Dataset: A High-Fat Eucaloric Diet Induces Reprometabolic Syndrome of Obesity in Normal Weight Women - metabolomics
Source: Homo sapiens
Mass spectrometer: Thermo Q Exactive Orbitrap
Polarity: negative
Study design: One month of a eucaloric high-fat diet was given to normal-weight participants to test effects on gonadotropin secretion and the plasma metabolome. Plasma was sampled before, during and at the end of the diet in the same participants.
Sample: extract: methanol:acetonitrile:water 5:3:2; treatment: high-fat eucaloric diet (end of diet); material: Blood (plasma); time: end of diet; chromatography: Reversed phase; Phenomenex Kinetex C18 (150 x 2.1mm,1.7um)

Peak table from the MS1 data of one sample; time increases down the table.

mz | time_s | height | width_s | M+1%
131.035 | 3 | 1.3e4 | 2 | -
172.964 | 4 | 1.3e4 | 11 | -
131.035 | 6 | 1.3e4 | 6 | -
115.001 | 9 | 1.4e4 | 5 | -
172.965 | 10 | 1.4e4 | 11 | -
277.996 | 10 | 1.2e4 | 14 | -
175.953 | 10 | 1.1e4 | 10 | -
116.924 | 10 | 3.9e4 | 9 | -
176.949 | 13 | 1.1e4 | 20 | -
100.998 | 14 | 1.2e5 | 5 | -
131.035 | 14 | 1.3e4 | 9 | -
115.002 | 16 | 1.2e4 | 5 | -
172.965 | 16 | 1.2e4 | 3 | -
131.034 | 16 | 1.1e4 | 10 | -
88.987 | 17 | 6.9e4 | 26 | -
145.051 | 22 | 1.7e4 | 11 | -
115.002 | 22 | 1.7e4 | 2 | -
116.961 | 22 | 2.4e4 | 5 | -
94.982 | 26 | 2.3e4 | 4 | -
115.002 | 26 | 1.3e4 | 5 | -
118.926 | 26 | 1.8e5 | 5 | -
116.924 | 26 | 4.1e4 | 11 | -
216.853 | 27 | 1.8e5 | 1 | -
294.831 | 27 | 7.7e4 | 1 | -
217.854 | 27 | 3.6e4 | 2 | -
369.983 | 28 | 2.9e5 | 1 | -
465.971 | 28 | 1.8e5 | 1 | -
380.999 | 28 | 3.3e5 | 2 | -
368.985 | 28 | 2.1e5 | 2 | -
718.993 | 28 | 9.7e4 | 2 | -
303.003 | 28 | 3.2e5 | 2 | -
299.008 | 28 | 2.9e5 | 1 | -
522.007 | 28 | 2.8e5 | 1 | 67
694.013 | 28 | 2.7e5 | 1 | -
693.016 | 28 | 2.5e5 | 1 | -
259.013 | 28 | 2.4e5 | 2 | -
686.528 | 28 | 2.3e5 | 2 | -
114.055 | 28 | 2.3e5 | 1 | -
697.512 | 28 | 2.2e5 | 1 | -
696.511 | 28 | 1.8e5 | 1 | -
695.513 | 28 | 1.7e5 | 1 | -
86.751 | 28 | 1.7e5 | 4 | -
161.960 | 28 | 1.4e5 | 1 | -
317.991 | 28 | 1.3e5 | 2 | -
257.008 | 28 | 1.2e5 | 5 | -
420.009 | 28 | 1.1e5 | 1 | -
262.009 | 28 | 1.1e5 | 2 | -
363.997 | 28 | 1.1e5 | 1 | -
87.001 | 28 | 1.0e5 | 2 | -
230.982 | 28 | 9.2e4 | 3 | -
370.980 | 28 | 8.0e4 | 2 | -
185.994 | 28 | 7.4e4 | 1 | -
87.250 | 28 | 6.8e4 | 1 | -
355.997 | 28 | 6.6e4 | 1 | -
175.495 | 29 | 2.7e5 | 3 | -
687.526 | 29 | 2.0e5 | 1 | 124
510.523 | 29 | 1.7e5 | 2 | -
214.025 | 29 | 1.5e5 | 2 | -
290.005 | 29 | 1.4e5 | 3 | -
229.984 | 29 | 1.3e5 | 3 | -
143.959 | 29 | 9.5e4 | 4 | -
188.948 | 29 | 5.9e4 | 1 | -
678.540 | 29 | 2.2e5 | 1 | -
188.971 | 29 | 1.5e5 | 2 | -
202.987 | 29 | 1.4e5 | 2 | -
515.019 | 29 | 1.2e5 | 1 | -
75.228 | 29 | 6.9e4 | 2 | -
339.014 | 29 | 3.2e5 | 2 | -
659.570 | 30 | 1.2e5 | 2 | -
240.043 | 30 | 1.1e5 | 2 | -
254.994 | 30 | 8.9e4 | 3 | -
167.961 | 30 | 8.5e4 | 4 | -
229.960 | 30 | 7.4e4 | 2 | -
305.063 | 30 | 3.6e5 | 2 | -
668.055 | 30 | 2.9e5 | 2 | 76
289.996 | 30 | 2.9e5 | 2 | -
88.039 | 30 | 2.8e5 | 2 | -
299.020 | 30 | 2.4e5 | 3 | -
130.032 | 30 | 2.4e5 | 2 | -
496.046 | 30 | 2.3e5 | 1 | -
212.959 | 30 | 2.0e5 | 2 | -
172.008 | 30 | 2.0e5 | 2 | -
211.987 | 30 | 1.6e5 | 3 | -
345.026 | 30 | 1.6e5 | 3 | -
833.073 | 30 | 1.4e5 | 2 | -
73.231 | 30 | 9.6e4 | 3 | -
69.014 | 30 | 7.1e4 | 2 | -
73.230 | 30 | 5.6e4 | 2 | -
158.045 | 30 | 4.1e5 | 3 | -
202.095 | 30 | 3.9e5 | 3 | -
951.159 | 30 | 3.7e5 | 2 | 44
100.039 | 30 | 3.0e5 | 2 | -
330.095 | 30 | 2.7e5 | 3 | -
231.062 | 30 | 2.6e5 | 4 | -
327.015 | 30 | 2.5e5 | 4 | -
375.036 | 30 | 2.3e5 | 2 | -
171.000 | 30 | 2.1e5 | 3 | -
321.042 | 30 | 2.0e5 | 2 | -
140.002 | 30 | 1.9e5 | 2 | -
337.021 | 30 | 1.7e5 | 3 | -
82.258 | 30 | 1.7e5 | 3 | -
316.993 | 30 | 1.6e5 | 3 | -
271.025 | 30 | 1.6e5 | 2 | -
163.003 | 30 | 1.6e5 | 2 | -
97.958 | 30 | 1.5e5 | 3 | -
256.001 | 30 | 1.5e5 | 3 | -
361.020 | 30 | 1.3e5 | 3 | -
125.986 | 30 | 1.3e5 | 2 | -
263.010 | 30 | 1.2e5 | 4 | -
269.010 | 30 | 1.1e5 | 3 | -
627.091 | 30 | 1.1e5 | 2 | -
254.982 | 30 | 1.0e5 | 4 | -
332.028 | 30 | 9.4e4 | 3 | -
105.073 | 30 | 8.6e4 | 2 | -
298.012 | 30 | 8.3e4 | 2 | -
173.093 | 30 | 7.7e4 | 3 | -
160.024 | 31 | 4.3e5 | 4 | -
101.047 | 31 | 4.1e5 | 3 | -
112.936 | 31 | 3.2e5 | 2 | -
486.061 | 31 | 3.2e5 | 3 | -
354.994 | 31 | 2.9e5 | 4 | -
444.970 | 31 | 2.5e5 | 2 | -
169.977 | 31 | 2.4e5 | 4 | -
356.993 | 31 | 2.3e5 | 4 | -
387.036 | 31 | 2.3e5 | 2 | -
247.057 | 31 | 2.1e5 | 2 | -
352.015 | 31 | 2.0e5 | 2 | -
411.020 | 31 | 1.9e5 | 2 | -
268.055 | 31 | 1.7e5 | 2 | -
719.093 | 31 | 1.6e5 | 2 | -
228.991 | 31 | 1.5e5 | 2 | -
913.212 | 31 | 1.5e5 | 1 | -
973.130 | 31 | 1.5e5 | 2 | -
446.966 | 31 | 1.4e5 | 2 | -
97.967 | 31 | 1.3e5 | 3 | -
362.999 | 31 | 1.1e5 | 4 | -
651.080 | 31 | 1.1e5 | 2 | -
115.058 | 31 | 9.0e4 | 2 | -
129.018 | 31 | 4.1e5 | 5 | -
353.996 | 31 | 3.9e5 | 4 | -
194.927 | 31 | 3.5e5 | 2 | -
605.144 | 31 | 2.7e5 | 2 | -
323.001 | 31 | 9.7e4 | 3 | -
775.015 | 31 | 8.7e4 | 3 | -
184.985 | 31 | 7.7e4 | 3 | -
545.105 | 31 | 7.4e4 | 2 | -
207.014 | 31 | 2.6e5 | 4 | -
663.061 | 31 | 1.8e5 | 4 | -
229.083 | 31 | 1.5e5 | 2 | -
171.076 | 31 | 1.4e5 | 4 | -
229.047 | 31 | 1.3e5 | 3 | -
98.963 | 31 | 1.2e5 | 3 | -
163.024 | 31 | 1.1e5 | 4 | -
208.857 | 31 | 8.4e4 | 2 | -
391.009 | 32 | 1.7e5 | 4 | -
486.562 | 32 | 1.4e5 | 2 | -
462.068 | 32 | 9.5e4 | 3 | -
175.043 | 32 | 9.1e4 | 4 | -
692.006 | 32 | 9.0e4 | 6 | -
183.993 | 32 | 8.9e4 | 2 | -
117.018 | 32 | 3.0e5 | 3 | -
402.954 | 32 | 2.7e5 | 2 | -
378.019 | 32 | 1.8e5 | 2 | -
173.056 | 32 | 1.8e5 | 7 | -
351.977 | 32 | 1.5e5 | 3 | -
757.042 | 32 | 1.4e5 | 3 | -
171.040 | 32 | 1.0e5 | 5 | -
386.977 | 32 | 9.4e4 | 3 | -
201.051 | 32 | 8.6e4 | 4 | -
658.057 | 32 | 7.1e4 | 3 | -
351.013 | 32 | 3.7e5 | 5 | -
125.034 | 32 | 3.7e5 | 6 | -
300.005 | 32 | 3.6e5 | 3 | -
111.007 | 32 | 3.4e5 | 4 | -
170.832 | 32 | 2.8e5 | 2 | -
76.987 | 32 | 2.5e5 | 7 | -
147.029 | 32 | 2.5e5 | 6 | -
102.018 | 32 | 2.3e5 | 7 | -
108.019 | 32 | 2.2e5 | 6 | -
129.029 | 32 | 2.1e5 | 5 | -
131.001 | 32 | 1.9e5 | 4 | -
168.835 | 32 | 1.8e5 | 3 | -
152.046 | 32 | 1.8e5 | 7 | -
174.946 | 32 | 1.8e5 | 3 | -
209.030 | 32 | 1.7e5 | 4 | -
206.860 | 32 | 1.6e5 | 2 | -
194.936 | 32 | 1.6e5 | 2 | -
98.972 | 32 | 1.5e5 | 3 | -
172.829 | 32 | 1.5e5 | 2 | -
176.935 | 32 | 1.4e5 | 3 | -
154.898 | 32 | 1.3e5 | 2 | -
420.927 | 32 | 1.1e5 | 3 | -
144.029 | 32 | 1.1e5 | 6 | -
141.029 | 32 | 1.1e5 | 6 | -
180.498 | 32 | 1.0e5 | 4 | -
404.951 | 32 | 1.0e5 | 2 | -
138.030 | 32 | 9.6e4 | 6 | -
729.980 | 32 | 9.1e4 | 2 | -
119.024 | 32 | 8.1e4 | 4 | -
386.989 | 32 | 7.5e4 | 2 | -
